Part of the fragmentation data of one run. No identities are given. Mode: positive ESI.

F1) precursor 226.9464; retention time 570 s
#Ion m/z	I(rel)
82.936	32
87.920	34
90.975	30
98.961	32
140.998	37
145.089	33
147.066	25
158.965	100
159.965	27
161.971	28
180.072	41
197.107	32
222.181	34
225.134	26

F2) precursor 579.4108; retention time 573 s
#Ion m/z	I(rel)
135.000	33
141.133	37
164.921	100
201.069	40
226.958	46
270.981	36
283.290	36
371.670	48
379.925	42
441.310	35
508.222	30
513.277	36
576.300	49
577.435	36

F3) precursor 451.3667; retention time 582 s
#Ion m/z	I(rel)
92.957	49
134.995	51
218.924	62
239.146	51
268.854	93
314.998	66
340.934	66
353.026	100
371.163	67
374.329	80
381.301	79
420.250	69
436.490	62
449.195	79

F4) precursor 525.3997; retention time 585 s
#Ion m/z	I(rel)
197.974	40
324.894	42
371.999	53
433.729	36
454.258	34
458.382	32
458.978	36
476.281	36
481.455	41
486.336	49
493.856	36
522.595	100
523.320	36
523.600	36

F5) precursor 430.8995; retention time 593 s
#Ion m/z	I(rel)
150.132	8
158.965	14
179.848	8
198.768	8
226.952	100
266.260	7
287.144	7
294.938	10
312.295	7
362.938	18
363.926	17
388.314	7
429.171	7
429.257	8

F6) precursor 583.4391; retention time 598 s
#Ion m/z	I(rel)
158.016	58
226.951	100
233.180	56
245.082	67
270.976	57
355.382	57
382.984	65
414.777	58
451.383	67
510.414	98
580.387	61
580.929	99
581.361	57
581.908	99

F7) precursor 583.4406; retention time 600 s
#Ion m/z	I(rel)
135.005	74
226.951	92
244.920	82
315.001	74
325.027	87
362.922	92
395.326	89
421.426	84
424.840	79
497.205	79
518.117	77
554.374	100
580.494	94
581.426	81

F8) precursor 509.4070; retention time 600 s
#Ion m/z	I(rel)
111.042	28
207.959	19
256.300	20
259.119	26
282.312	20
300.984	19
305.030	19
312.999	21
336.934	28
367.148	20
372.165	20
507.306	100
507.381	36
507.872	40

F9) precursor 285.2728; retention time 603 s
#Ion m/z	I(rel)
107.050	70
117.090	70
123.080	88
145.123	86
149.129	70
161.796	82
166.171	100
167.153	89
201.188	70
215.195	68
220.240	88
223.905	82
251.176	88
280.296	81

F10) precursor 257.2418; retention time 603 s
#Ion m/z	I(rel)
108.986	75
119.981	94
125.002	83
153.068	100
153.124	53
168.080	81
190.995	79
225.140	89
233.067	74
251.857	98

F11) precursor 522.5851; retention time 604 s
#Ion m/z	I(rel)
216.839	47
270.314	82
285.057	52
298.346	37
299.361	43
384.836	41
438.876	48
452.195	52
454.000	42
455.124	39
479.349	39
519.871	49
520.312	48
520.565	100

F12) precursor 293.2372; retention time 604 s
#Ion m/z	I(rel)
76.978	18
140.101	4
142.118	20
158.964	19
160.135	100
161.140	21
226.950	12
233.186	14
252.208	18
273.226	14
273.239	17
291.191	16

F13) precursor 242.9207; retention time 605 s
#Ion m/z	I(rel)
105.943	8
158.102	73
173.076	56
182.084	100
199.127	81
241.160	92

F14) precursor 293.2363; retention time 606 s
#Ion m/z	I(rel)
79.882	13
142.116	13
146.107	9
158.963	20
160.133	100
161.139	12
226.948	31
251.122	11
273.215	10
274.227	13

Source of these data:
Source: Homo sapiens
Acquired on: maXis
Clinical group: healthy
Method: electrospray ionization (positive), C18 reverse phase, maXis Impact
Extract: ethanol-water (1:1)
Material: skin swab
Study: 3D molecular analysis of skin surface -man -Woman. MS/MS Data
